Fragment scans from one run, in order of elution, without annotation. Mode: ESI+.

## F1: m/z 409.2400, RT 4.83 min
strong (>30%): 260.185 147.084 369.221 391.262 373.246 100.082 392.212 220.196 250.136 353.085 344.229 369.240 374.218 391.223 356.220 203.076 215.150 219.101

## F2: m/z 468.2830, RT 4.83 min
strong (>30%): 156.079 110.072
medium (5-30%): 125.054 378.753 350.206 114.091 67.057 365.165 238.100 340.271 339.118 422.264 351.097 441.233 239.148 304.201 406.143 252.123

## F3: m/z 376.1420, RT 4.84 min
strong (>30%): 114.092 229.120 342.236 201.099 138.132 201.090 225.171 294.167 337.151 215.111 176.084 358.280 213.130 72.081 173.099 173.142 123.127 223.928

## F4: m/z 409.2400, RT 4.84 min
strong (>30%): 297.108 373.246 178.086 391.262 204.109 391.218 266.143 155.125 294.108 152.040 156.099 107.093 321.142 279.099 293.177 350.130 110.068 187.079

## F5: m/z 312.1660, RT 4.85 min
strong (>30%): 195.105 294.186
medium (5-30%): 226.126 208.112 295.189 196.109 213.123 279.161 240.137 213.111 222.130 194.095
weak (<5%): 276.177 251.160 295.200 181.101 227.130 251.173

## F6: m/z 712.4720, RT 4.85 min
strong (>30%): 694.478 695.483 597.286
medium (5-30%): 454.334 468.310 286.156 540.249 571.181 694.447 128.110 471.358 639.349 695.460 114.098 227.178 280.158 280.063 550.133

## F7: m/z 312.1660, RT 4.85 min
strong (>30%): 195.105 294.187
medium (5-30%): 208.113 226.120 295.189 226.130 279.169 196.110 251.169 213.120 194.093 240.138
weak (<5%): 214.125 280.170 276.176 279.155 261.159 222.126

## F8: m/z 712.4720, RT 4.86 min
strong (>30%): 712.482
medium (5-30%): 694.473 471.357 114.103
weak (<5%): 341.249 694.489 342.249 545.091 483.254 453.359 629.152 581.390 432.185 615.247 228.161 243.140 567.436 683.985

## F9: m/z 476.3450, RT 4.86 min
strong (>30%): 448.245 418.338 419.341 272.211 458.368 332.279 414.340 226.147 189.120 361.286 178.093 235.069
medium (5-30%): 140.079 343.329 289.211 278.106 178.126 294.218

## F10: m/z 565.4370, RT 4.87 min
strong (>30%): 510.675 281.146 427.738 454.251 475.098 448.261 369.227 370.136 343.255 525.173
medium (5-30%): 435.826 187.070 493.242 369.152 494.256 355.208 278.998 395.267

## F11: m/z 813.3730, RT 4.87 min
strong (>30%): 813.373
medium (5-30%): 127.040 778.066 548.941 584.670 777.265 799.749 472.146 748.900 445.239 639.658 795.393 803.776 191.097 777.704 811.084 143.073 373.248

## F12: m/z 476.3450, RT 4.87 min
strong (>30%): 448.244 458.358 322.101 130.055 448.267
medium (5-30%): 279.146 306.089 227.034 413.201 323.756 458.374 114.088 135.084 352.257 179.123 291.111 240.130 186.121

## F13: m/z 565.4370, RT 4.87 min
strong (>30%): 187.075 281.120 226.127 370.245 483.756 354.186 548.263 500.888 232.173 402.247 352.163 406.281 186.089 214.128 192.161 438.262 483.782 243.158

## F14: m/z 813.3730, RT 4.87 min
strong (>30%): 813.370
medium (5-30%): 716.810 423.201 636.279 714.293 245.109 633.202 784.807 244.130 710.381 699.376 632.311 490.082 537.796 574.214 766.374 204.090 783.343

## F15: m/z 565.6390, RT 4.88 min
strong (>30%): 425.257 440.771 234.169 466.312 507.282 483.341 203.112 520.333 294.241 343.143 119.015 433.278 517.297 309.191 483.283 223.156
medium (5-30%): 114.056 364.078

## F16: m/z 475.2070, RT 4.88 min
strong (>30%): 447.240
medium (5-30%): 448.243 458.364 457.306
weak (<5%): 278.155 150.060 114.095 304.123 267.172 275.207 127.062 152.074 400.097 184.075 175.099 241.123 303.165 227.046

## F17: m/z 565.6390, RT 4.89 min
strong (>30%): 557.915 386.218 299.045 195.098 116.103 365.279 548.362 349.195 523.274 537.280 296.132 159.120 375.259 359.725 474.152 181.142 484.299 558.254

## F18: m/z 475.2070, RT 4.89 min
strong (>30%): 458.353 447.233 447.248 312.225 475.211 448.241 458.374 458.324
medium (5-30%): 227.039 245.055 320.206 196.178 466.260 245.035 377.112 120.086 185.110 84.083

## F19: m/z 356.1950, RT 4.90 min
strong (>30%): 114.092 210.148 148.124 100.117 182.160
medium (5-30%): 100.111 338.214 141.115 206.116 114.099 175.084 309.177 114.082 266.119 315.113 218.113 220.180 259.185

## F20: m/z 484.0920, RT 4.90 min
strong (>30%): 310.071 156.079 449.148 438.295
medium (5-30%): 292.065 327.077 110.070 467.290 196.134 158.098 412.301 424.160 114.103 450.145 139.082 425.146 439.300 397.018

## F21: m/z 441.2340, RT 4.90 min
strong (>30%): 114.093 342.271 297.252 210.150 315.118 246.047 424.246 114.087 182.119 174.153 242.209
medium (5-30%): 227.172 96.083 213.195 246.057 215.116 324.749 192.163

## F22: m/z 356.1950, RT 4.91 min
strong (>30%): 114.092 148.120 148.129 100.113 182.161 83.055
medium (5-30%): 195.035 277.994 196.170 218.127 210.148 162.120 174.071 322.214 141.121 338.214 340.263 102.063

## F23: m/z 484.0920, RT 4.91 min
strong (>30%): 438.307 310.072 156.077 438.290 427.298 449.145 467.320 407.118 319.142 115.093
medium (5-30%): 365.128 438.322 310.058 424.298 386.302 406.086 448.269 440.312

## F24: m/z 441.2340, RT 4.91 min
strong (>30%): 114.090 210.158 246.052 247.085 240.174 251.098 424.206 292.162 96.085 184.174
medium (5-30%): 383.127 318.062 223.090 123.081 246.043 361.287 240.205 423.340

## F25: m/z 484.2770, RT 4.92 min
strong (>30%): 310.071 438.299 156.076 112.122 296.208 467.289 407.122
medium (5-30%): 466.293 184.143 114.099 309.215 384.022 466.170 285.102 361.100 420.282 336.052 292.068

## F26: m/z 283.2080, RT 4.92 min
strong (>30%): 100.113
medium (5-30%): 166.125 138.131 83.087 115.054 121.096 240.150 218.075 265.229 182.145 106.068 201.108 138.124 201.071 219.077 94.074 103.054 251.071

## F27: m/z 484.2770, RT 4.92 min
strong (>30%): 156.079 438.300 310.069 407.121 431.271 449.142 467.180 311.083 157.117
medium (5-30%): 358.255 466.293 183.113 310.085 475.823 275.066 467.313 292.066 324.115

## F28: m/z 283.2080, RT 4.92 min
strong (>30%): 100.114
medium (5-30%): 184.176 138.129 265.232 83.085 93.071 143.051 166.121 265.220 126.093 235.090 201.074 83.048 177.070 199.121 182.150 191.091 221.113

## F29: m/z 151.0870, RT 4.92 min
strong (>30%): 123.062 69.042 119.040 124.037 122.963 82.057 136.095 98.011 135.078 83.086 65.037 97.950

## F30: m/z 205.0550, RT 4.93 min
strong (>30%): 115.055 145.062
medium (5-30%): 145.068 117.070 133.069 91.055 118.075 131.054 105.033 147.088 135.081 96.084 107.085 151.035 134.069 116.060 161.058 128.065

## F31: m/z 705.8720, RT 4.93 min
strong (>30%): 233.169 673.297 120.084 650.442 423.236 217.092 687.830 480.192 647.727 234.172 365.196 226.012 688.460 475.166 261.159
medium (5-30%): 648.381 687.481 424.246

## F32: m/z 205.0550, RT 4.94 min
strong (>30%): 91.056 115.062 115.054 117.072
medium (5-30%): 133.066 91.062 145.105 131.050 149.029 191.080 180.071 148.065 145.062 105.070 116.062 134.059 161.066 146.077

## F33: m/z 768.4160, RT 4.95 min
strong (>30%): 768.425
medium (5-30%): 147.066 207.124 103.038 571.368 455.258 235.119 575.284 323.203 595.176 705.397 270.948 133.087 147.100 751.755 103.045 279.189 759.886

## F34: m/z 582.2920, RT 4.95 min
strong (>30%): 229.155
medium (5-30%): 230.160 582.284 70.068 342.249
weak (<5%): 451.219 86.104 436.179 405.361 453.295 449.087 342.240 357.288

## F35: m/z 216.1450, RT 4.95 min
strong (>30%): 172.087 173.123 200.143 158.100 172.123 187.135 128.061 200.158 131.086 201.152 156.102 159.084 145.068 146.097 97.071
medium (5-30%): 129.068 186.130 147.075

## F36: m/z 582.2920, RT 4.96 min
strong (>30%): 229.156
medium (5-30%): 582.293 230.159
weak (<5%): 326.177 70.064 174.149 510.318 166.123 183.153 105.037

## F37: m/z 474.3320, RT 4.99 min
strong (>30%): 456.343 456.367 274.115 175.035 156.150 89.068 217.161 253.157 417.315 416.311 415.155 129.060
medium (5-30%): 250.156 413.330 169.131 160.115 299.208 443.153

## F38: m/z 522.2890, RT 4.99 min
strong (>30%): 459.329 422.324 296.213 430.051 322.248 486.335 312.090 194.086 100.082 478.241 448.186 392.278 146.101 296.150 378.200 436.127 178.123 326.248

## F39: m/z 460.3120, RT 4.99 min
strong (>30%): 146.120 424.279 403.295 155.128 402.307 87.091 268.213 330.097 114.098 107.087 442.321 314.235 443.332 256.218 100.113 272.103 309.184 192.154

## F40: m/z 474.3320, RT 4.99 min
strong (>30%): 416.316 456.354 456.334 412.315 292.058
medium (5-30%): 268.226 457.349 189.132 254.176 358.126 417.286 429.239 351.167 182.127 439.340 456.110 417.319 435.958

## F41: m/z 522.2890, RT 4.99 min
strong (>30%): 114.090 103.045 244.116 418.672 192.157 499.814 306.164 196.186 313.172 504.298 408.290 168.049 361.240 343.234 505.281 394.263 293.134 484.073

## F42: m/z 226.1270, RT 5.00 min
strong (>30%): 210.127 211.137 166.080
medium (5-30%): 91.056 184.111 196.110 171.105 165.067 165.078 181.072 78.047 114.089 170.096 209.098 167.061 209.106 186.043 81.069

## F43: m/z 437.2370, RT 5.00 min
strong (>30%): 254.211 437.243
medium (5-30%): 255.221 112.112 286.223 279.248 423.126 157.056 179.076 124.045 114.096 392.199 123.081 255.207 355.225 171.082 177.098 177.120

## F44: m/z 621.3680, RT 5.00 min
strong (>30%): 444.148 284.108 546.887 604.173 577.433 577.280 143.118 529.193 532.170 326.285 402.159 129.111 453.131 483.175 452.761 185.153 243.132 305.205

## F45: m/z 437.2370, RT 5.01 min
strong (>30%): 394.257 114.091 295.155 254.210 420.245 416.802 419.301 124.041 402.271 414.708 428.800 251.119 309.737 338.195 364.293 363.204 98.102 176.078

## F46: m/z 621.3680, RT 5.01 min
strong (>30%): 401.097 562.828 553.334 525.282 545.788 397.186 263.175 306.667 602.374 603.354 424.727 567.303 586.930 566.435 143.109 338.234 502.904 534.999

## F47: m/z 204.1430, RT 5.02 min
strong (>30%): 160.113 134.097 174.129
medium (5-30%): 146.096 161.117 132.084 146.105 162.067 147.107 176.073 189.151
weak (<5%): 162.125 123.079 147.098 133.094 172.114 144.070 131.085

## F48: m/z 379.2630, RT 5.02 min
strong (>30%): 149.023 344.260 165.101 361.216
medium (5-30%): 321.145 100.114 189.061 187.117 345.278 207.068 184.140 297.181 237.089 245.192 110.103 79.058 163.049 109.065

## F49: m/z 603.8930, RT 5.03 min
strong (>30%): 375.200 177.111 441.021 428.224 173.087 485.165 449.323 587.281 499.375 325.167 452.204 145.053 529.674 392.107 548.366 599.828 434.176 553.141

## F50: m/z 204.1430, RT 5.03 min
strong (>30%): 160.112 134.098
medium (5-30%): 174.126 160.121 146.097 135.102 174.134 105.073 129.070 132.081 175.133 117.075 161.119 119.087 108.080
weak (<5%): 147.110 121.046 115.063

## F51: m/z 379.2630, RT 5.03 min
strong (>30%): 379.261 149.024
medium (5-30%): 189.058 207.067 184.136 215.111 297.170 344.247 129.125 189.048 361.293 297.183 247.068 344.267 333.166 219.131 279.186 146.114

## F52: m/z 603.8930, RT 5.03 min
strong (>30%): 342.247 569.282 338.118 585.974 144.110 550.297 421.035 433.217 547.345 594.889 230.073 327.178 456.909 266.718 474.177 233.156 99.043 528.089

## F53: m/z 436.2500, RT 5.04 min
strong (>30%): 336.262
medium (5-30%): 337.273 414.195 370.175 381.125 98.102 180.077 418.223 110.060 337.256
weak (<5%): 418.278 85.037 151.056 190.147 354.141 187.143 96.082 418.267

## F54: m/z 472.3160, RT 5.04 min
strong (>30%): 454.343 454.323 258.181 455.338 283.198
medium (5-30%): 258.191 248.061 407.806 233.091 200.126 155.124 388.249 337.216 110.096 191.115 229.096 135.088 210.046

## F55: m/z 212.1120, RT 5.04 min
strong (>30%): 196.112 182.095
medium (5-30%): 170.101 182.089 143.094 212.111 131.095 197.121 124.049 181.091 143.081 81.073 183.102 197.114 93.069 117.068 130.084 182.153

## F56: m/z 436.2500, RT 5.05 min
strong (>30%): 336.262
medium (5-30%): 189.047 249.188 172.156 181.057 379.171 307.139 122.096 336.849
weak (<5%): 392.705 200.103 337.261 414.206 370.673 257.137 392.176 370.190 202.149

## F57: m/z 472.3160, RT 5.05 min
strong (>30%): 258.190 455.342 454.348 310.193 454.331 207.064 424.262 309.146 414.322 391.254 121.100 149.029 344.101
medium (5-30%): 135.118 455.324 287.727 430.268 245.190

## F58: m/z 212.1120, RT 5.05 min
strong (>30%): 182.098 197.119 196.114 88.954
medium (5-30%): 170.096 157.101 143.099 142.075 153.065 198.115 210.122 169.087 180.080 105.075 198.071 145.105 154.075 79.055

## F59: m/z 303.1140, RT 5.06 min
strong (>30%): 129.018 139.007 111.010 138.998
medium (5-30%): 137.066 271.197 95.063 222.157 115.003 106.086 140.004 241.071 105.019 228.118 107.007 225.165 134.106 124.084

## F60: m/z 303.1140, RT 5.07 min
strong (>30%): 129.018 139.005 138.998
medium (5-30%): 111.012 111.003 119.085 139.014 68.995 185.139 231.180 123.078 130.018 79.057 169.101 109.108 147.122 131.028 178.123

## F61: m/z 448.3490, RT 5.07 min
strong (>30%): 256.197 357.251 340.229 147.052 360.274 292.164 236.153 358.263 271.196 402.208 272.179 400.366 425.370 341.229 411.321 207.058 237.115 125.100

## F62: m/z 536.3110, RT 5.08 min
strong (>30%): 464.336 407.786 399.306 408.284 398.191
medium (5-30%): 114.089 464.836 475.360 390.059 414.283 449.149 350.216 399.281 519.313 313.178 423.215 432.171 457.259

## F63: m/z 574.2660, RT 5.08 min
strong (>30%): 133.087 531.222 397.707 137.039 229.056 210.146 131.077 211.153 308.118 237.158
medium (5-30%): 421.010 277.082 187.140 404.251 108.057 327.231 293.145 229.119

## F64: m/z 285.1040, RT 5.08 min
strong (>30%): 119.091 111.012 119.082 93.079 105.073 139.005 268.148 135.096 249.142 239.168 201.128 133.095 197.143 204.138 177.097 239.187 145.109 254.211

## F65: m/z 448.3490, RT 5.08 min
strong (>30%): 340.237 357.255 358.256 340.224 305.146 114.092 305.131 358.267 206.127 341.224 189.134 271.167 357.264 337.213 204.101 321.146 413.075 72.081

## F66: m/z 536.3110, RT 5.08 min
strong (>30%): 464.333 114.092 435.703 408.293 464.834 454.845 309.264 477.270 114.098 228.158 210.153 442.142 221.136 424.169 144.077 279.143 408.783 227.186

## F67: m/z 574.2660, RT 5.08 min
strong (>30%): 425.189 277.223 399.289 265.144 177.107 533.241 453.822 521.304 304.195 410.024 87.048 495.741 217.077 356.027 95.096 191.179 315.224 422.123

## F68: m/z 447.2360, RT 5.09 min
strong (>30%): 340.229 357.258 447.232 286.187 322.221
medium (5-30%): 226.128 269.158 358.263 340.245 350.179 318.233 358.248 221.124 204.097 163.079 223.173 323.123 171.082

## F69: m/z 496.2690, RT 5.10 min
strong (>30%): 184.075
medium (5-30%): 361.791 104.112 253.122 210.079 334.189 166.064 451.085 207.071 114.089 496.276 282.182 228.099 394.122 367.742 104.107 339.153 408.182

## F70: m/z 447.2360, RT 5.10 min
strong (>30%): 357.251 340.231 358.259 357.276 114.097 221.128 247.117 204.103
medium (5-30%): 430.224 114.091 210.150 358.274 339.243 229.137 347.172 411.283 286.177 152.072

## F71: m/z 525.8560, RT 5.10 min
strong (>30%): 114.095 268.215 228.159 341.251 397.302 381.800 228.171 210.145 426.177 499.219 439.363 268.716
medium (5-30%): 224.143 276.724 340.260 340.751 114.088 394.252

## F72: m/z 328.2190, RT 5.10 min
strong (>30%): 246.185 227.114 209.105
medium (5-30%): 197.101 269.130 256.144 287.135 310.242 292.235 233.057 160.998 310.227 95.053 211.119 206.162 100.077 133.107 169.100

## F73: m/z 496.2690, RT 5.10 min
strong (>30%): 184.072
medium (5-30%): 104.112 207.065 149.022 479.274 356.003 496.271 175.072 451.240 233.133 365.227 166.069 104.105 226.194 339.096 299.080 277.179 368.704

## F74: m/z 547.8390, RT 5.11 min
strong (>30%): 229.065 210.153 169.128 191.111 479.093 96.050 471.194 483.818 419.343 491.115 275.210 507.805 397.080 466.164 145.089 508.376 520.326 413.343

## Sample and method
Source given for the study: cover crops
Preparation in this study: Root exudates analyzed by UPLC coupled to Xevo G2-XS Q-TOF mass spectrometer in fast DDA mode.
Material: root exudate
Study: CoverCrop RootExudates LCMS/MS DDA
Keywords: cover crops
MassIVE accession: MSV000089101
